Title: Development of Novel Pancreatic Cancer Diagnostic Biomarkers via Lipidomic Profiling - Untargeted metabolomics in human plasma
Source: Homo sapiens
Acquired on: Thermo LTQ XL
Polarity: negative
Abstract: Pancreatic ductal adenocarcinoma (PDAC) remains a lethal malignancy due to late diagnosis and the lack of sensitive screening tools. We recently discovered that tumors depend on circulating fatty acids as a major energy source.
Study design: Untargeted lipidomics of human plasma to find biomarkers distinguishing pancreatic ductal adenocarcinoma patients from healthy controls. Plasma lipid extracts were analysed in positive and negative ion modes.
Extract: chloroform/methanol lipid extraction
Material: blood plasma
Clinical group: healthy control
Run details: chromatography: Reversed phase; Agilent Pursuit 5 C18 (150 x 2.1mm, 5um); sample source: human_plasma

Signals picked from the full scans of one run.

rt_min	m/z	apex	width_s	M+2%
1.22	179.1	2.1e6	13	-
1.22	225.1	1.5e6	11	-
1.22	181.0	8.0e5	7	-
1.22	238.9	6.3e5	9	-
1.22	89.0	3.8e5	14	-
1.22	306.9	3.4e5	7	-
1.22	129.0	2.4e5	6	-
1.22	293.0	2.1e5	4	-
1.23	209.1	2.5e5	7	-
1.25	249.0	7.3e5	6	-
1.25	157.0	3.5e5	9	-
1.25	316.9	3.1e5	5	-
1.32	147.0	2.9e5	5	-
1.34	94.9	4.6e5	12	-
1.34	92.9	4.6e5	10	-
1.34	152.9	2.5e5	10	-
1.34	150.9	2.4e5	11	-
1.38	367.2	1.1e6	3	-
1.38	129.1	6.3e5	6	-
1.43	195.8	2.7e5	14	-
1.44	160.8	6.3e5	15	-
1.44	162.8	5.9e5	15	-
1.44	105.0	1.3e5	3	-
1.47	197.8	3.4e5	14	-
1.48	369.2	8.1e5	11	-
1.48	199.8	1.8e5	11	-
1.52	255.8	1.8e5	16	-
1.55	219.8	1.4e5	14	-
1.56	257.8	1.8e5	16	-
1.56	313.1	1.3e5	5	-
1.61	169.0	9.3e4	8	-
1.77	410.2	2.0e6	21	-
1.77	374.2	7.8e5	11	-
1.77	412.2	6.3e5	20	-
1.78	420.2	5.7e6	11	3
1.80	91.0	8.3e5	10	-
1.81	437.2	1.6e5	15	-
1.87	164.9	1.9e5	75	-
1.89	105.0	2.0e5	65	-
1.89	92.9	1.3e5	25	-
1.89	367.2	9.1e4	13	-
2.09	293.2	5.7e5	8	-
2.09	329.2	7.7e4	3	-
2.10	191.1	6.4e5	7	-
2.11	187.1	8.5e4	9	-
2.18	367.2	7.0e4	17	-
2.25	390.2	8.1e4	6	-
2.25	155.0	5.4e4	5	-
2.32	91.0	5.6e5	3	-
2.32	175.0	4.5e5	83	-
2.32	170.9	1.5e5	72	-
2.32	238.9	1.4e5	71	-
2.32	169.0	1.3e5	128	-
2.32	141.0	1.1e5	25	-
2.32	129.1	6.3e4	8	-
2.47	213.1	5.7e4	5	-
2.55	310.9	5.2e4	16	-
2.61	481.3	1.2e5	8	-
2.65	113.0	2.2e6	41	-
2.65	91.0	1.3e6	2	-
2.65	213.0	3.3e5	86	-
2.65	181.0	3.1e5	71	-
2.65	242.9	1.8e5	70	-
2.65	159.0	1.0e5	70	-
2.65	89.0	1.0e5	6	-
2.65	316.9	7.8e4	35	-
2.65	163.0	6.9e4	9	-
2.73	265.1	1.9e5	12	-
2.73	297.2	6.4e4	9	-
2.74	233.2	2.9e5	7	-
2.74	227.0	5.5e4	34	-
2.79	249.0	2.2e5	58	-
2.80	187.1	5.3e4	7	-
2.85	215.2	9.4e4	10	-
2.85	250.2	6.1e4	4	-
2.85	311.0	5.0e4	11	-
2.89	239.2	9.6e4	6	-
2.90	229.2	5.3e4	14	-
2.95	243.2	4.4e4	7	-
2.95	187.1	4.0e4	3	-
3.03	91.0	7.8e5	3	-
3.03	311.2	3.3e5	10	-
3.03	130.0	8.3e4	37	-
3.15	391.3	6.4e6	6	3
3.15	427.3	8.7e5	6	30
3.15	459.3	4.0e5	7	-
3.15	449.3	1.7e5	7	-
3.15	454.3	1.0e5	4	-
3.25	325.2	3.1e5	10	-
3.25	241.2	2.1e5	5	-
3.25	242.9	9.9e4	22	-
3.25	105.0	9.4e4	20	-
3.25	159.0	7.1e4	22	-
3.25	295.2	5.7e4	4	-
3.28	250.1	5.5e5	6	-
3.28	293.2	1.5e5	7	-
3.31	238.9	7.9e4	20	-
3.32	343.2	6.4e4	4	-
3.32	130.0	5.2e4	3	-
3.34	170.9	5.9e4	8	-
3.36	316.9	6.5e4	18	-
3.38	313.1	2.6e5	5	-
3.38	277.2	1.6e5	6	-
3.38	229.2	6.9e4	28	-
3.39	323.2	6.8e5	5	-
3.39	315.1	1.0e5	4	-
3.44	297.2	7.0e4	7	-
3.45	339.2	3.2e5	8	-
3.45	130.0	4.9e4	6	-
3.53	243.2	1.3e5	11	-
3.56	449.3	1.2e5	5	-
3.56	201.1	4.3e4	8	-
3.59	512.3	4.7e5	5	-
3.60	586.3	2.0e5	5	-
3.60	257.2	9.7e4	41	-
3.60	187.1	6.4e4	31	-
3.60	145.1	5.0e4	7	-
3.64	562.3	8.7e4	4	-
3.68	321.2	5.4e4	3	-
3.69	201.1	4.6e4	5	-
3.72	473.3	8.5e5	5	-
3.72	538.3	7.3e5	5	-
3.72	378.2	1.2e5	5	-
3.72	243.2	8.0e4	12	-
3.73	269.2	9.4e4	7	-
3.76	173.1	1.2e5	97	-
3.79	249.1	1.4e5	5	-
3.79	145.1	5.0e4	4	-
3.79	229.2	4.9e4	3	-
3.82	612.3	2.2e5	5	-
3.82	285.2	1.2e5	32	-
3.85	588.3	5.7e5	5	-
3.85	524.3	3.0e5	5	24
3.87	500.3	2.8e5	5	-
3.89	295.2	1.7e5	5	-
3.90	564.3	1.8e6	5	6
3.90	476.3	3.5e5	5	-
3.90	554.3	8.0e4	4	-
3.98	333.2	9.5e4	4	-
3.98	608.3	7.3e4	8	-
3.99	379.2	3.8e5	5	-
4.00	201.1	4.4e4	4	-
4.01	181.0	6.8e4	7	-
4.01	187.1	5.5e4	10	-
4.03	145.1	4.9e4	8	-
4.03	159.1	4.6e4	7	-
4.04	590.3	1.6e5	4	-
4.04	271.2	1.2e5	48	-
4.08	540.3	3.5e6	7	5
4.09	480.3	4.9e4	5	-
4.11	155.0	3.2e4	3	-
4.13	452.3	2.3e5	5	-
4.13	530.3	1.1e5	14	-
4.16	339.2	9.2e4	4	-
4.18	297.2	3.0e5	4	-
4.20	566.3	1.2e6	5	5
4.20	313.3	1.0e5	9	-
4.21	478.3	1.7e5	5	-
4.21	556.3	7.0e4	4	-
4.22	301.2	2.7e5	4	-
4.23	187.1	5.9e4	15	-
4.25	271.2	1.0e6	4	-
4.25	339.2	8.2e4	3	-
4.25	269.2	6.2e4	2	-
4.25	229.2	4.8e4	9	-
4.27	277.2	7.3e4	4	-
4.29	243.2	4.0e4	6	-
4.30	524.3	1.1e5	4	-
4.30	436.3	1.1e5	4	-
4.33	201.1	4.5e4	6	-
4.35	554.3	1.2e5	7	-
4.36	465.3	1.3e5	8	-
4.37	175.0	5.6e4	8	-
4.38	249.0	1.4e5	10	-
4.38	103.0	9.8e4	15	-
4.42	327.2	2.1e6	4	-
4.42	363.2	4.7e5	4	-
4.42	365.2	1.5e5	3	-
4.42	395.2	1.5e5	5	-
4.42	283.2	1.1e5	4	-
4.42	735.6	7.0e4	5	-
4.45	659.5	1.4e5	7	-
4.48	303.2	7.8e5	5	-
4.48	479.4	1.2e5	8	-
4.50	113.0	8.2e5	19	-
4.50	376.3	1.2e5	2	-
4.51	349.3	1.8e6	3	-
4.51	351.3	5.4e5	3	-
4.51	391.3	2.1e5	2	-
4.51	181.0	1.7e5	5	-
4.52	359.3	6.7e5	4	-
4.54	299.3	4.0e5	4	-
4.55	279.2	1.1e6	4	-
4.55	313.3	2.3e5	15	-
4.55	363.2	1.9e5	3	-
4.55	325.2	1.4e5	2	-
4.57	480.3	3.0e5	5	-
4.57	329.2	2.7e5	3	-
4.59	568.4	1.4e6	6	5
4.59	744.4	1.1e5	4	-
4.59	558.3	6.9e4	4	-
4.63	465.3	6.6e5	7	-
4.64	493.4	6.7e4	5	-
4.65	145.1	5.8e4	5	-
4.65	159.1	5.3e4	4	-
4.65	243.2	5.1e4	6	-
4.66	173.1	1.3e5	10	-
4.66	187.1	7.8e4	8	-
4.66	201.1	6.3e4	7	-
4.67	169.0	6.4e4	10	-
4.67	229.2	6.0e4	7	-
4.67	215.2	5.1e4	5	-
4.68	213.0	7.8e4	11	-
4.69	271.2	4.3e4	5	-
4.72	299.3	3.3e5	7	-
4.72	257.2	5.0e4	5	-
4.75	363.3	1.5e5	3	-
4.76	464.3	9.9e4	3	-
4.77	297.2	1.3e5	6	-
4.77	373.3	1.1e5	2	-
4.78	441.4	2.0e5	4	-
4.78	316.9	7.7e4	6	-
4.78	507.4	6.6e4	8	-
4.79	327.3	4.1e5	6	-
4.79	313.3	1.2e5	11	-
4.79	305.2	1.2e5	3	-
4.79	353.3	9.8e4	10	-
4.79	301.2	9.0e4	2	-
4.79	339.3	7.4e4	6	-
4.80	255.2	3.5e5	3	-
4.80	325.3	1.2e5	6	-
4.84	113.0	1.2e6	12	-
4.84	139.0	7.0e4	10	-
4.85	383.3	1.4e5	7	-
4.86	327.3	4.0e5	4	-
4.86	331.3	3.4e5	4	-
4.86	341.3	2.9e5	13	-
4.86	355.3	2.8e5	11	-
4.86	369.3	2.5e5	13	-
4.86	317.1	1.4e5	6	-
4.86	409.4	1.3e5	6	-
4.86	421.4	1.2e5	3	-
4.86	493.3	1.0e5	2	-
4.86	563.5	9.9e4	2	-
4.86	365.2	8.7e4	2	-
4.86	381.3	8.7e4	10	-
4.86	367.3	8.5e4	11	-
4.87	281.2	2.0e6	4	-
4.87	181.0	2.5e5	13	-
4.87	425.4	8.2e4	3	-
4.89	344.3	1.1e5	3	-
4.89	297.2	1.0e5	3	-
4.90	397.4	2.1e5	5	-
4.90	249.0	2.0e5	14	-
4.91	334.3	1.5e5	3	-
4.92	393.3	1.4e5	4	-
4.94	271.2	5.4e4	2	-
4.95	187.1	8.4e4	14	-
4.95	229.2	7.8e4	3	-
4.95	201.1	7.5e4	4	-
4.95	243.2	5.9e4	2	-
4.95	257.2	5.6e4	3	-
5.02	377.3	2.1e6	5	-
5.02	387.3	7.4e5	5	-
5.02	379.3	6.7e5	6	-
5.02	404.3	3.3e5	6	-
5.03	346.2	7.1e5	5	-
5.03	564.3	5.9e5	5	-
5.06	103.0	8.6e4	12	-
5.06	131.0	5.2e4	12	-
5.18	229.2	7.5e4	13	-
5.18	257.2	5.6e4	12	-
5.19	658.5	7.8e4	4	-
5.21	187.1	1.0e5	6	-
5.22	173.1	1.8e5	14	-
5.22	201.1	8.0e4	13	-
5.22	159.1	7.2e4	12	-
5.22	145.1	6.3e4	11	-
5.22	243.2	5.9e4	12	-
5.22	215.2	5.5e4	12	-
5.23	250.1	4.9e4	11	-
5.24	818.6	3.9e4	2	-
5.27	491.3	8.9e4	3	-
5.29	271.2	4.8e4	13	-
5.31	411.4	1.3e5	13	-
5.31	409.4	5.6e4	5	-
5.31	395.4	4.8e4	2	-
5.32	329.3	1.3e5	6	-
5.32	393.2	8.5e4	6	-
5.33	283.3	5.3e5	6	-
5.36	367.2	2.3e5	7	-
5.36	370.3	1.6e5	7	-
5.36	425.4	7.0e4	11	-
5.36	355.3	1.6e5	12	-
5.36	369.3	1.6e5	15	-
5.36	372.3	1.1e5	4	-
5.36	327.3	6.6e4	24	-
5.37	383.4	1.6e5	14	-
5.37	381.3	6.2e4	6	-
5.38	353.3	2.2e5	5	-
5.38	309.3	1.3e5	3	-
5.38	299.3	8.1e4	15	-
5.39	397.4	1.4e5	14	-
5.39	285.2	7.8e4	14	-
5.39	313.3	6.7e4	19	-
5.40	243.2	9.3e4	7	-
5.40	257.2	8.2e4	8	-
5.40	293.2	7.8e4	16	-
5.40	271.2	7.8e4	9	-
5.41	187.1	1.2e5	5	-
5.41	201.1	1.0e5	5	-
5.41	229.2	1.0e5	6	-
5.41	215.2	7.7e4	5	-
5.42	173.1	2.0e5	5	-
5.42	159.1	6.6e4	3	-
5.43	145.1	7.2e4	3	-
5.46	187.1	7.8e4	9	-
5.47	117.0	7.6e4	3	-
5.47	130.9	7.0e4	20	-
5.49	139.0	7.4e4	18	-
5.50	405.3	6.9e4	4	-
5.50	419.3	5.3e4	4	-
5.50	447.4	4.9e4	4	-
5.50	433.3	4.7e4	4	-
5.50	391.3	4.2e4	2	-
5.52	605.4	1.6e5	4	-
5.52	641.4	9.6e4	3	-
5.52	615.5	4.2e4	3	-
5.53	115.1	3.6e4	7	-
5.54	885.5	1.7e5	13	-
5.70	91.0	3.1e4	12	-
5.73	201.1	4.0e4	12	-
5.77	215.2	3.7e4	14	-
5.78	159.1	4.7e4	54	-
5.78	425.4	3.3e4	16	-
5.79	187.1	8.0e4	34	-
5.79	243.2	5.0e4	34	-
5.79	257.2	4.6e4	34	-
5.79	355.3	3.7e4	6	-
5.79	91.0	3.6e4	3	-
5.79	313.3	3.5e4	15	-
5.81	201.1	5.9e4	26	-
5.81	145.1	4.5e4	54	-
5.81	271.2	3.9e4	35	-
5.82	173.1	1.2e5	52	-
5.82	229.2	6.3e4	32	-
5.82	299.3	3.5e4	29	-
5.88	215.2	3.9e4	39	-
5.89	169.0	7.4e4	749	-
5.89	130.0	2.6e4	4	-
5.90	446.4	4.1e4	7	-
5.92	367.3	3.2e4	3	-
5.96	181.0	7.5e4	30	-
5.96	249.0	5.6e4	21	-
5.97	729.6	4.9e4	6	-
6.00	699.6	3.1e4	3	-
6.03	103.0	3.8e4	18	-
6.03	157.0	2.0e4	4	-
6.09	719.5	1.3e5	7	-
6.10	653.6	8.3e4	7	-
6.10	643.6	4.7e4	6	-
6.11	397.4	2.7e4	11	-
6.20	745.5	1.8e5	8	-
6.20	155.0	2.6e4	37	-
6.31	113.0	4.8e5	53	-
6.31	103.0	3.4e4	18	-
6.31	157.0	2.9e4	21	-
6.32	187.1	5.3e4	15	-
6.42	219.0	1.7e4	10	-
6.43	138.0	2.6e4	27	-
6.44	733.5	4.9e4	7	-
6.44	774.5	3.7e4	6	-
6.51	800.5	2.8e4	6	-
6.55	159.1	1.7e4	11	-
6.55	111.0	1.1e4	5	-
6.56	850.6	1.2e4	11	-
6.56	129.0	1.2e4	8	-
6.58	824.5	9.5e4	9	-
6.68	826.6	2.9e4	7	-
6.68	119.0	9.4e3	12	-
6.78	91.0	4.1e4	10	-
6.80	747.6	2.9e5	7	10
6.80	737.5	1.1e4	7	-
6.80	145.7	9.8e3	6	-
6.87	850.6	1.0e5	8	15
6.90	103.0	3.5e4	36	-
6.94	776.5	2.4e4	5	-
6.94	773.6	2.1e4	5	-
7.00	582.5	1.2e4	7	-
7.05	826.6	1.1e5	9	14
7.19	129.0	3.3e4	36	-
7.19	243.2	9.2e3	8	-
7.20	215.2	8.1e3	7	-
7.22	802.6	1.4e5	15	12
7.27	250.1	9.4e4	37	-
7.34	187.1	2.5e4	35	-
7.34	239.1	2.0e4	36	-
7.35	159.1	2.1e4	15	-
7.35	138.0	2.0e4	8	-
7.35	131.1	1.5e4	23	-
